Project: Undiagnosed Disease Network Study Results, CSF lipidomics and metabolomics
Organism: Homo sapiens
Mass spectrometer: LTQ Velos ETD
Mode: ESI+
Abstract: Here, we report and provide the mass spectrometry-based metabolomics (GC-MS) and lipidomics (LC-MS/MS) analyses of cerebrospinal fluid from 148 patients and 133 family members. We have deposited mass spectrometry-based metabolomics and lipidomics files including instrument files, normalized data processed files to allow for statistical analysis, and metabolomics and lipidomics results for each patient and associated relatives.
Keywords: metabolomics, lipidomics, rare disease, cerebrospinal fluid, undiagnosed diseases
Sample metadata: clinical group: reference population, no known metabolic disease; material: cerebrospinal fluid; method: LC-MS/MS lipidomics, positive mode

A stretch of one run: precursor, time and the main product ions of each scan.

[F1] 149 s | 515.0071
104.992, 321
186.995, 999
268.998, 517

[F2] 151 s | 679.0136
104.992, 111
186.995, 466
268.998, 999

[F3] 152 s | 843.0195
514.989, 222
597.005, 77
677.621, 28
678.985, 999
760.984, 399

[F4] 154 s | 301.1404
110.058, 326
137.038, 882
158.030, 527
166.120, 334
172.095, 861
196.131, 418
219.097, 999
241.080, 862
245.078, 870
255.112, 513

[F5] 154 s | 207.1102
121.071, 463
131.058, 415
133.144, 791
136.141, 237
147.178, 210
149.019, 218
164.056, 564
165.182, 414
179.179, 238
189.155, 999

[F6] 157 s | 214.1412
132.094, 243
150.115, 932
153.169, 381
155.160, 262
171.178, 999
182.187, 164
183.005, 172
185.166, 197
196.183, 532
197.189, 709

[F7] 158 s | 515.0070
104.992, 329
186.995, 999
268.998, 477

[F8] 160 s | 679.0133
104.992, 105
186.995, 466
268.998, 999

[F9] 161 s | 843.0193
514.970, 229
597.018, 62
678.976, 999
759.661, 21
760.983, 390

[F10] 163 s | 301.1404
128.953, 228
137.038, 169
172.094, 296
174.149, 999
196.130, 947
245.078, 584
255.157, 205
269.132, 186

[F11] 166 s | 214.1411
137.173, 153
142.130, 410
150.175, 503
173.083, 162
176.983, 643
178.166, 530
179.216, 268
182.195, 334
186.181, 474
196.130, 999

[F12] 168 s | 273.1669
133.123, 416
168.198, 176
209.134, 228
213.190, 207
227.254, 324
230.109, 165
231.191, 193
241.137, 231
255.259, 999
256.212, 261

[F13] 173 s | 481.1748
151.016, 24
181.026, 263
189.031, 149
195.042, 144
245.094, 393
313.120, 33
369.050, 124
369.182, 29
425.112, 999
481.175, 253

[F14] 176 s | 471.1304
345.116, 149
410.068, 116
411.172, 252
413.251, 133
428.129, 456
435.144, 108
439.342, 147
452.211, 198
453.243, 999
454.317, 321

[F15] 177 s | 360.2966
98.096, 67
116.107, 435
128.953, 112
172.134, 78
210.185, 228
211.974, 52
226.145, 75
227.212, 999
270.216, 152
285.259, 52

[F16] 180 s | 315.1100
156.948, 98
187.111, 269
226.181, 118
241.097, 214
255.112, 468
255.158, 295
256.963, 97
283.107, 999
297.145, 91
297.184, 170

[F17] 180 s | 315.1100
241.200, 125
255.199, 608
259.180, 142
269.176, 427
271.305, 107
272.193, 144
279.230, 123
283.221, 839
297.155, 999
298.110, 250

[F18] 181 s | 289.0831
107.049, 195
113.000, 999
131.085, 198
147.080, 458
159.080, 554
165.031, 82
176.070, 643
202.050, 136
219.076, 365
246.148, 797

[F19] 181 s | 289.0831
112.986, 635
131.170, 41
147.061, 343
159.060, 999
177.093, 217
219.046, 137
243.223, 43
246.150, 971
271.156, 146
272.105, 108

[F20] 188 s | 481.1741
151.015, 33
181.026, 334
189.031, 190
195.042, 58
245.094, 509
301.156, 21
369.050, 112
425.112, 999
481.175, 228

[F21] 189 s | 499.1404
189.031, 175
198.992, 145
213.008, 145
245.094, 244
331.086, 38
387.016, 294
443.078, 999
499.141, 113

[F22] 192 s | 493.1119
285.255, 410
433.102, 868
435.242, 505
450.261, 229
456.300, 267
457.208, 278
461.185, 197
474.433, 286
475.224, 999
476.246, 244

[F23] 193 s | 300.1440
168.182, 131
169.068, 214
240.264, 169
247.198, 113
254.226, 109
258.276, 105
268.067, 187
272.238, 135
282.140, 999
283.187, 694

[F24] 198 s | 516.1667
98.066, 57
164.919, 65
245.094, 104
358.149, 70
371.160, 66
387.014, 112
401.214, 999
443.077, 688
456.279, 54
499.140, 165

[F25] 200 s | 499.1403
189.031, 233
198.992, 194
213.008, 25
245.094, 329
387.016, 308
443.078, 999
499.140, 87

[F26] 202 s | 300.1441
240.229, 217
241.117, 129
256.275, 130
257.262, 206
258.215, 174
265.217, 136
268.149, 181
272.022, 125
282.196, 720
283.120, 999

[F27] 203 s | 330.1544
186.079, 625
207.158, 143
256.201, 176
258.306, 203
270.128, 678
272.243, 278
295.179, 183
311.220, 286
312.209, 999
313.194, 651

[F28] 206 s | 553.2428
138.091, 83
195.041, 232
216.124, 287
339.067, 69
339.192, 110
369.179, 130
388.869, 67
439.127, 533
493.073, 157
495.190, 999

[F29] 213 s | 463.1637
147.117, 33
177.031, 23
275.008, 277
351.039, 324
407.102, 999
463.164, 304

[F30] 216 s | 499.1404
189.031, 247
198.992, 204
245.094, 348
387.016, 314
443.078, 999
499.141, 79

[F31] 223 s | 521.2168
95.085, 999
97.102, 422
121.102, 465
135.116, 506
261.316, 323
272.025, 324
340.302, 349
351.031, 324
427.144, 705
439.102, 344

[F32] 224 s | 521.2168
211.199, 137
237.263, 258
458.082, 139
461.233, 519
463.172, 255
478.335, 150
485.346, 165
502.469, 424
503.324, 999
504.322, 987

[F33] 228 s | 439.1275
127.015, 84
165.031, 110
179.047, 70
189.031, 56
195.042, 898
227.047, 76
283.109, 105
313.120, 999
383.065, 70
439.128, 736

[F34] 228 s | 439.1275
165.082, 29
179.052, 27
195.028, 753
259.051, 20
283.119, 78
313.109, 999
313.735, 30
383.047, 368
409.056, 27

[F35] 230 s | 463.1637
147.117, 21
177.031, 23
275.008, 167
351.039, 330
407.102, 999
463.164, 194

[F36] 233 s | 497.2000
181.026, 243
195.042, 576
196.045, 305
197.046, 225
314.123, 273
370.185, 437
371.188, 552
440.131, 658
441.133, 999
497.196, 787

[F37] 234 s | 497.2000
195.018, 41
369.210, 28
370.156, 93
371.144, 54
439.279, 227
440.214, 999
441.064, 815
441.683, 24

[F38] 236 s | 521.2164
95.085, 999
180.953, 441
199.786, 588
237.221, 496
259.274, 495
355.205, 449
357.119, 522
357.145, 530
405.055, 527
495.169, 528

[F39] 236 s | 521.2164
211.167, 180
265.235, 173
436.164, 231
447.818, 208
461.229, 481
463.158, 375
485.103, 341
502.608, 490
503.472, 999
504.382, 825

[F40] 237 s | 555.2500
470.144, 22
495.129, 261
496.169, 999
497.150, 697
499.036, 29
536.946, 69

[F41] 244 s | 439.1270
127.015, 83
165.031, 115
179.047, 72
189.031, 57
195.042, 930
227.047, 76
283.109, 103
313.120, 999
383.065, 71
439.128, 754

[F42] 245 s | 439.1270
165.023, 33
179.071, 28
195.049, 786
259.109, 20
283.125, 80
313.139, 999
383.066, 331

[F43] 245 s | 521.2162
211.207, 172
416.219, 224
436.202, 221
461.202, 174
463.204, 500
465.200, 200
484.966, 364
502.588, 812
503.275, 999
504.325, 700

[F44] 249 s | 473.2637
413.133, 447
415.185, 688
425.298, 293
437.076, 511
454.321, 215
455.242, 999
456.321, 845
464.015, 229
464.867, 478
473.258, 467

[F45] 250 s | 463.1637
147.117, 23
177.031, 23
275.008, 170
351.039, 328
407.102, 999
463.164, 302

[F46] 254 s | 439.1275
127.015, 81
165.031, 123
179.047, 65
189.031, 59
195.042, 958
227.047, 78
283.109, 102
313.120, 999
383.066, 71
439.128, 746

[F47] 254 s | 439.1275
165.048, 26
179.053, 25
195.033, 765
259.208, 28
283.089, 73
313.113, 999
383.087, 360
409.180, 22
439.133, 411

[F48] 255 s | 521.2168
211.247, 196
363.379, 189
423.111, 209
461.001, 186
477.167, 178
485.256, 241
502.494, 241
503.276, 999
504.206, 691
511.598, 347

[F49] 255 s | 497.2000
181.026, 260
195.042, 739
196.045, 358
197.046, 227
314.123, 360
370.186, 659
371.188, 446
440.132, 999
441.133, 950
497.196, 760

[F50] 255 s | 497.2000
195.053, 41
369.199, 23
370.212, 97
371.222, 50
439.302, 264
440.191, 999
441.087, 673
497.196, 30

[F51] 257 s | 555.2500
255.209, 20
429.206, 54
495.152, 513
496.277, 999
497.239, 812
499.234, 27
518.928, 23
537.140, 40

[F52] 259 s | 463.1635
147.117, 22
177.031, 25
275.008, 175
351.039, 336
407.102, 999
463.164, 282

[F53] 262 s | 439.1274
127.015, 84
165.031, 94
179.047, 73
189.031, 47
195.042, 747
227.047, 77
283.109, 103
313.120, 999
383.066, 56
439.128, 703

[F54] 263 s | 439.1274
164.977, 26
179.023, 20
194.993, 576
283.057, 78
313.097, 999
383.034, 301

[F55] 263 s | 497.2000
181.026, 286
195.042, 805
196.045, 364
197.046, 234
314.123, 351
370.186, 665
371.188, 519
440.131, 999
441.133, 972
497.196, 811

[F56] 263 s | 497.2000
195.062, 40
196.054, 20
369.201, 27
370.206, 95
371.194, 62
439.170, 217
440.174, 999
441.089, 749

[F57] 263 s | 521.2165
303.258, 160
335.263, 211
464.280, 278
465.401, 208
482.722, 225
485.274, 149
502.448, 261
503.482, 999
504.311, 645
511.902, 273

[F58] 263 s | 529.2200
127.015, 859
227.068, 846
228.071, 523
229.072, 419
245.094, 368
246.097, 309
247.099, 225
401.209, 246
402.212, 322
403.214, 999

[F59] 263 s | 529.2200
126.999, 73
227.057, 445
228.045, 255
229.039, 205
373.232, 36
401.279, 300
402.260, 718
403.234, 999
472.215, 50
473.174, 52

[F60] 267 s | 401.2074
189.013, 288
241.056, 59
245.052, 999
301.213, 65
345.188, 54
401.204, 382

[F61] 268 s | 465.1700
387.201, 31
407.150, 234
408.118, 943
409.076, 999
433.131, 57

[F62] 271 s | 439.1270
127.015, 46
165.031, 124
189.031, 61
195.042, 999
227.047, 44
245.094, 53
283.109, 59
313.120, 591
383.065, 58
439.128, 557

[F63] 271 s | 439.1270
164.999, 42
179.069, 21
194.993, 999
259.178, 22
283.047, 63
313.086, 727
383.018, 441

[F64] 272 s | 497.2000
181.026, 226
195.042, 792
196.045, 353
197.046, 233
314.123, 335
370.186, 619
371.188, 467
440.131, 890
441.133, 999
497.196, 780

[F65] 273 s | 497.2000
195.060, 39
369.173, 23
370.230, 100
371.182, 48
439.266, 236
440.192, 999
441.106, 701

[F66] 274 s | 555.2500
255.149, 29
429.299, 61
495.166, 430
496.177, 999
497.205, 566

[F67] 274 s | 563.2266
165.030, 23
195.042, 303
313.119, 76
369.182, 211
383.065, 24
439.128, 713
495.191, 999

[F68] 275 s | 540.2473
165.031, 26
195.042, 310
245.094, 21
283.109, 21
313.120, 66
369.182, 194
383.066, 23
439.128, 697
495.191, 999

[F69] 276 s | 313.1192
83.026, 685
175.000, 362
181.194, 168
227.080, 104
255.229, 36
257.069, 999
271.259, 105
283.193, 80
294.241, 98
295.212, 222

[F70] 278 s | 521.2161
303.213, 496
419.134, 241
453.248, 586
461.199, 822
463.338, 506
464.250, 537
465.233, 361
502.661, 465
503.437, 999
504.388, 993

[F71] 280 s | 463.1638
147.190, 41
189.012, 64
245.150, 52
253.109, 97
275.019, 488
309.194, 22
313.214, 40
351.054, 215
406.341, 60
407.126, 999

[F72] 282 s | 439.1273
113.000, 25
165.031, 119
189.031, 62
195.042, 999
245.094, 61
313.120, 102
383.065, 44
439.128, 335

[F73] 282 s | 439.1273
164.994, 37
194.993, 999
313.095, 133
383.013, 338

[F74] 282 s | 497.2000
165.031, 106
195.042, 999
196.045, 464
197.046, 352
370.185, 68
371.188, 62
439.128, 74
440.131, 443
441.133, 703
497.196, 378

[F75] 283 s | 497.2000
195.017, 54
196.060, 26
439.194, 123
440.186, 628
441.125, 999
441.760, 20

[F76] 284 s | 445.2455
307.257, 144
319.224, 220
333.188, 108
361.231, 114
382.258, 122
385.238, 384
389.217, 304
409.346, 113
427.237, 798
429.189, 999

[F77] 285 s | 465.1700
147.117, 131
148.120, 131
245.094, 52
246.097, 65
275.008, 735
276.012, 365
277.013, 85
352.043, 74
408.106, 144
465.170, 999

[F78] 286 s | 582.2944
481.243, 146
485.101, 177
495.232, 999
509.201, 283
522.069, 318
523.342, 167
524.219, 224
525.195, 284
563.900, 296
565.107, 173

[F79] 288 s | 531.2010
396.877, 128
449.107, 256
463.258, 207
471.028, 999
472.438, 242
473.328, 373
475.229, 254
503.222, 157
513.239, 506
514.200, 472

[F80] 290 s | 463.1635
147.110, 9
189.089, 23
245.191, 17
253.165, 38
274.980, 151
313.220, 8
351.010, 88
407.095, 242
408.156, 12
463.169, 999

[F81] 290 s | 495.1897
127.015, 54
165.031, 116
181.026, 53
195.042, 999
211.073, 58
245.094, 97
313.120, 97
369.184, 181
439.128, 659
495.190, 305

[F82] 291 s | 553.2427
211.073, 159
239.031, 600
253.047, 553
369.217, 190
371.126, 519
427.187, 999
439.127, 158
495.183, 234
495.239, 83
497.134, 179

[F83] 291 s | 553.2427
427.209, 218
493.035, 42
494.282, 24
495.196, 999
497.097, 156
535.310, 31

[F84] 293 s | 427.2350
185.119, 453
203.083, 178
269.126, 244
297.275, 290
315.236, 999
382.917, 173
386.152, 191
391.271, 177
409.334, 393
410.440, 513

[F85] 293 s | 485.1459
400.282, 25
425.050, 89
426.000, 24
427.192, 57
429.016, 73
467.400, 77
468.401, 30
476.375, 22
477.156, 139
485.145, 999

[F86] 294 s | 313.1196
83.042, 560
175.001, 284
227.028, 62
231.099, 43
239.103, 25
253.202, 22
257.021, 999
283.027, 37
295.187, 49

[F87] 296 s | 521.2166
147.848, 326
161.147, 295
303.165, 999
341.921, 416
349.240, 357
357.144, 462
463.197, 380
513.666, 289
515.679, 304
521.218, 545

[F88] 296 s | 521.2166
237.233, 137
303.169, 358
357.123, 99
435.961, 110
461.229, 471
463.287, 999
465.210, 170
502.555, 165
503.361, 470
504.327, 326

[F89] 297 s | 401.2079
188.998, 294
241.079, 59
245.036, 999
301.111, 61
345.097, 45

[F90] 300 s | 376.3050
135.117, 236
151.096, 140
217.055, 117
235.064, 233
261.043, 999
263.046, 72
264.052, 77
279.054, 474
319.107, 68
320.112, 408

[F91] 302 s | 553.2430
465.288, 31
493.090, 214
494.290, 97
495.204, 999
495.924, 70
497.207, 53
517.314, 47
535.156, 87
544.024, 50
545.026, 56

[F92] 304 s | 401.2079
188.982, 285
241.066, 56
245.036, 999
301.246, 48
345.188, 71

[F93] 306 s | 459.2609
301.171, 569
374.116, 293
387.189, 432
399.141, 558
400.836, 434
403.141, 646
415.236, 834
441.206, 999
442.302, 875
450.422, 270

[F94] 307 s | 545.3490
245.069, 546
419.124, 999
485.104, 851
486.391, 205
487.216, 335
489.193, 440
501.144, 207
527.234, 671
528.313, 151
536.786, 154

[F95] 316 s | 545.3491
245.146, 423
315.235, 167
316.944, 129
419.247, 999
459.323, 132
485.281, 458
489.205, 473
527.202, 382
536.314, 724
536.999, 142

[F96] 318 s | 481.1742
151.015, 35
181.026, 341
189.031, 197
245.094, 530
301.156, 24
369.050, 124
425.112, 999
481.175, 205

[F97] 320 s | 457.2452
156.103, 758
157.171, 141
212.955, 999
372.205, 249
397.189, 433
399.173, 441
401.023, 678
413.260, 239
439.217, 403
440.221, 137

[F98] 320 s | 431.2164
189.029, 27
245.076, 629
301.119, 455
313.161, 91
375.151, 999
375.772, 28

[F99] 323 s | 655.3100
181.026, 21
283.109, 35
313.120, 93
369.183, 239
487.129, 43
543.191, 556
599.253, 999
655.316, 556

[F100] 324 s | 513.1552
177.031, 46
189.031, 42
213.008, 999
245.094, 55
401.031, 126
457.094, 560
513.157, 65
